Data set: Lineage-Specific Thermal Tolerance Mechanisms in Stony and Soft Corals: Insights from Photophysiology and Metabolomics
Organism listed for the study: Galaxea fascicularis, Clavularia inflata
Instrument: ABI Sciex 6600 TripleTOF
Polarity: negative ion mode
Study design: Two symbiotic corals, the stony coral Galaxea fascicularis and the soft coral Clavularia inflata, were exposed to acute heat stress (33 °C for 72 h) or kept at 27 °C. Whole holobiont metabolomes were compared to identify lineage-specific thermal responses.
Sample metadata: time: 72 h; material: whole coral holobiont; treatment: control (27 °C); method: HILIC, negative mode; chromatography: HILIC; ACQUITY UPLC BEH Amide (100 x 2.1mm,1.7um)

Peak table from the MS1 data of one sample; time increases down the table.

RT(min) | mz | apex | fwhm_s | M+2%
5.28 | 388.099 | 2.1e3 | 4 | -
5.29 | 344.005 | 1.5e4 | 3 | -
5.29 | 329.058 | 7.9e3 | 2 | -
5.29 | 374.201 | 6.2e3 | 3 | -
5.29 | 673.226 | 5.5e3 | 3 | -
5.29 | 307.076 | 5.2e3 | 3 | -
5.29 | 347.056 | 3.0e3 | 3 | -
5.29 | 381.082 | 2.7e3 | 9 | -
5.29 | 483.120 | 1.7e3 | 2 | -
5.29 | 121.029 | 1.6e3 | 4 | -
5.30 | 611.225 | 2.7e4 | 2 | -
5.30 | 226.071 | 2.6e4 | 3 | -
5.30 | 511.149 | 2.2e4 | 2 | -
5.30 | 348.054 | 1.7e4 | 3 | -
5.30 | 200.092 | 1.7e4 | 3 | -
5.30 | 182.082 | 1.3e4 | 3 | -
5.30 | 527.123 | 1.2e4 | 2 | -
5.30 | 167.058 | 9.5e3 | 3 | -
5.30 | 168.065 | 8.3e3 | 3 | -
5.30 | 243.312 | 7.7e3 | 2 | -
5.30 | 270.077 | 5.5e3 | 4 | -
5.30 | 742.407 | 3.2e3 | 2 | -
5.30 | 266.061 | 3.0e3 | 4 | -
5.30 | 342.052 | 2.7e3 | 4 | -
5.30 | 461.138 | 2.3e3 | 2 | -
5.30 | 185.068 | 2.0e3 | 3 | -
5.30 | 396.127 | 1.8e3 | 6 | -
5.30 | 496.158 | 1.6e3 | 2 | -
5.31 | 282.037 | 4.2e3 | 4 | -
5.31 | 587.275 | 1.8e3 | 3 | -
5.32 | 419.061 | 2.5e4 | 3 | -
5.32 | 418.066 | 7.2e3 | 4 | -
5.32 | 363.073 | 3.9e3 | 5 | -
5.32 | 396.122 | 2.7e3 | 4 | -
5.34 | 200.049 | 2.4e3 | 11 | -
5.35 | 264.053 | 6.6e3 | 2 | -
5.35 | 238.884 | 2.0e3 | 3 | -
5.36 | 220.886 | 4.1e3 | 6 | -
5.37 | 320.830 | 2.2e3 | 4 | -
5.41 | 338.814 | 7.6e3 | 10 | -
5.41 | 318.020 | 2.5e3 | 3 | -
5.42 | 376.769 | 5.9e3 | 10 | -
5.42 | 141.066 | 3.6e3 | 4 | -
5.42 | 614.641 | 2.3e3 | 10 | -
5.42 | 650.593 | 2.2e3 | 9 | -
5.42 | 652.592 | 2.0e3 | 8 | -
5.42 | 432.734 | 2.0e3 | 10 | -
5.42 | 666.626 | 1.9e3 | 8 | -
5.42 | 748.572 | 1.8e3 | 8 | -
5.42 | 418.811 | 1.7e3 | 7 | -
5.42 | 888.473 | 1.7e3 | 8 | -
5.43 | 436.776 | 1.7e4 | 10 | 27
5.43 | 536.736 | 1.0e4 | 9 | 27
5.43 | 496.799 | 4.3e3 | 8 | -
5.43 | 338.935 | 2.5e3 | 10 | -
5.43 | 774.606 | 2.4e3 | 8 | -
5.43 | 638.685 | 2.3e3 | 8 | -
5.43 | 836.607 | 2.2e3 | 8 | -
5.43 | 535.751 | 2.1e3 | 8 | -
5.43 | 328.888 | 2.0e3 | 7 | -
5.43 | 872.592 | 1.9e3 | 6 | -
5.43 | 654.694 | 1.8e3 | 9 | -
5.43 | 596.760 | 1.7e3 | 6 | -
5.43 | 738.641 | 1.6e3 | 7 | -
5.44 | 610.657 | 4.9e3 | 10 | -
5.44 | 810.583 | 3.3e3 | 7 | -
5.44 | 908.569 | 2.5e3 | 4 | -
5.44 | 452.939 | 2.3e3 | 8 | 31
5.44 | 272.968 | 2.2e3 | 10 | -
5.44 | 614.762 | 2.1e3 | 8 | -
5.44 | 278.927 | 2.0e3 | 9 | -
5.44 | 812.566 | 2.0e3 | 8 | -
5.44 | 476.847 | 1.8e3 | 8 | -
5.44 | 846.547 | 1.8e3 | 7 | -
5.45 | 586.753 | 8.9e3 | 6 | -
5.45 | 742.772 | 7.6e3 | 4 | -
5.45 | 672.670 | 7.5e3 | 8 | -
5.45 | 866.637 | 4.4e3 | 6 | -
5.45 | 926.662 | 3.8e3 | 3 | -
5.45 | 708.634 | 3.8e3 | 8 | -
5.45 | 686.728 | 3.6e3 | 5 | -
5.45 | 314.978 | 3.4e3 | 8 | -
5.45 | 550.867 | 3.3e3 | 6 | -
5.45 | 712.609 | 3.2e3 | 9 | -
5.45 | 834.635 | 3.0e3 | 8 | -
5.45 | 782.706 | 2.6e3 | 4 | -
5.45 | 648.842 | 2.5e3 | 4 | -
5.45 | 928.645 | 2.4e3 | 6 | -
5.45 | 256.989 | 2.4e3 | 8 | -
5.45 | 864.650 | 2.2e3 | 5 | -
5.45 | 376.903 | 2.2e3 | 7 | -
5.45 | 648.791 | 2.1e3 | 5 | -
5.45 | 574.824 | 2.1e3 | 6 | -
5.45 | 964.614 | 2.0e3 | 4 | -
5.45 | 335.839 | 1.9e3 | 10 | -
5.45 | 694.737 | 1.9e3 | 8 | -
5.45 | 966.603 | 1.9e3 | 5 | -
5.45 | 904.582 | 1.8e3 | 6 | -
5.45 | 412.953 | 1.7e3 | 7 | -
5.45 | 784.697 | 1.7e3 | 4 | -
5.45 | 968.577 | 1.7e3 | 5 | -
5.46 | 448.842 | 3.1e4 | 6 | 39
5.46 | 432.811 | 3.1e4 | 7 | -
5.46 | 158.971 | 3.1e4 | 4 | -
5.46 | 506.884 | 2.6e4 | 5 | 43
5.46 | 532.776 | 2.6e4 | 7 | -
5.46 | 530.788 | 2.5e4 | 6 | -
5.46 | 546.819 | 2.4e4 | 6 | 46
5.46 | 630.754 | 2.3e4 | 6 | -
5.46 | 114.980 | 2.1e4 | 10 | -
5.46 | 254.966 | 2.1e4 | 5 | 16
5.46 | 628.764 | 2.0e4 | 5 | -
5.46 | 352.942 | 2.0e4 | 5 | 52
5.46 | 160.949 | 1.9e4 | 10 | 8
5.46 | 644.795 | 1.8e4 | 5 | 62
5.46 | 686.804 | 1.8e4 | 4 | 98
5.46 | 632.734 | 1.7e4 | 6 | -
5.46 | 396.844 | 1.6e4 | 6 | -
5.46 | 534.756 | 1.6e4 | 8 | -
5.46 | 728.728 | 1.6e4 | 5 | -
5.46 | 730.711 | 1.3e4 | 6 | -
5.46 | 726.740 | 1.2e4 | 4 | -
5.46 | 670.688 | 1.1e4 | 6 | -
5.46 | 592.804 | 1.1e4 | 6 | -
5.46 | 494.826 | 1.1e4 | 6 | -
5.46 | 212.956 | 1.0e4 | 7 | -
5.46 | 732.691 | 9.8e3 | 7 | -
5.46 | 690.779 | 9.7e3 | 5 | -
5.46 | 826.705 | 9.3e3 | 4 | -
5.46 | 116.959 | 8.7e3 | 14 | -
5.46 | 828.687 | 7.4e3 | 4 | -
5.46 | 786.767 | 7.4e3 | 4 | -
5.46 | 604.860 | 7.3e3 | 4 | -
5.46 | 299.001 | 6.6e3 | 9 | 32
5.46 | 450.917 | 6.6e3 | 4 | -
5.46 | 768.664 | 6.6e3 | 6 | -
5.46 | 830.665 | 6.4e3 | 5 | -
5.46 | 824.716 | 6.0e3 | 4 | -
5.46 | 788.751 | 5.9e3 | 4 | -
5.46 | 770.643 | 5.5e3 | 6 | -
5.46 | 684.729 | 5.3e3 | 5 | -
5.46 | 744.771 | 5.3e3 | 4 | -
5.46 | 141.016 | 4.9e3 | 13 | -
5.46 | 832.646 | 4.7e3 | 7 | -
5.46 | 588.753 | 4.6e3 | 6 | -
5.46 | 452.903 | 4.6e3 | 4 | -
5.46 | 674.650 | 4.6e3 | 10 | -
5.46 | 692.757 | 4.4e3 | 6 | -
5.46 | 594.780 | 4.3e3 | 6 | -
5.46 | 790.733 | 4.3e3 | 4 | -
5.46 | 606.851 | 4.3e3 | 5 | -
5.46 | 924.682 | 4.2e3 | 4 | -
5.46 | 766.675 | 4.1e3 | 6 | -
5.46 | 868.622 | 4.1e3 | 6 | -
5.46 | 784.782 | 3.3e3 | 4 | -
5.46 | 840.750 | 3.2e3 | 4 | -
5.46 | 890.688 | 2.9e3 | 6 | -
5.46 | 792.711 | 2.8e3 | 6 | -
5.46 | 870.603 | 2.8e3 | 6 | -
5.46 | 370.943 | 2.8e3 | 8 | -
5.46 | 886.723 | 2.7e3 | 4 | -
5.46 | 848.534 | 2.7e3 | 8 | -
5.46 | 192.956 | 2.6e3 | 10 | -
5.46 | 906.572 | 2.4e3 | 6 | -
5.46 | 724.663 | 2.3e3 | 6 | -
5.46 | 806.607 | 2.3e3 | 8 | -
5.46 | 550.815 | 2.1e3 | 5 | -
5.46 | 842.745 | 2.0e3 | 3 | -
5.46 | 1022.659 | 1.9e3 | 3 | -
5.46 | 922.691 | 1.9e3 | 4 | -
5.46 | 1024.643 | 1.9e3 | 3 | -
5.46 | 850.524 | 1.8e3 | 9 | -
5.46 | 468.920 | 1.7e3 | 6 | -
5.46 | 159.971 | 1.7e3 | 7 | -
5.46 | 616.754 | 1.6e3 | 6 | -
5.47 | 434.798 | 2.8e4 | 9 | -
5.47 | 298.862 | 1.5e4 | 11 | -
5.47 | 196.925 | 1.3e4 | 10 | -
5.47 | 634.713 | 1.1e4 | 8 | -
5.47 | 570.722 | 1.1e4 | 7 | 104
5.47 | 668.697 | 7.6e3 | 6 | -
5.47 | 270.144 | 7.0e3 | 6 | -
5.47 | 734.671 | 6.6e3 | 7 | -
5.47 | 256.938 | 4.7e3 | 12 | -
5.47 | 736.651 | 4.6e3 | 8 | -
5.47 | 977.473 | 4.3e3 | 6 | 23
5.47 | 496.806 | 3.9e3 | 5 | -
5.47 | 772.625 | 3.4e3 | 8 | -
5.47 | 834.624 | 3.4e3 | 8 | -
5.47 | 396.975 | 3.0e3 | 8 | 38
5.47 | 892.666 | 2.6e3 | 4 | -
5.47 | 930.630 | 2.6e3 | 5 | -
5.47 | 888.703 | 2.5e3 | 4 | -
5.47 | 494.951 | 2.4e3 | 6 | -
5.47 | 510.880 | 1.7e3 | 4 | -
5.47 | 633.729 | 1.7e3 | 6 | -
5.47 | 452.838 | 1.7e3 | 6 | -
5.48 | 390.802 | 1.2e4 | 10 | -
5.48 | 472.746 | 1.2e4 | 9 | -
5.48 | 488.777 | 1.1e4 | 7 | -
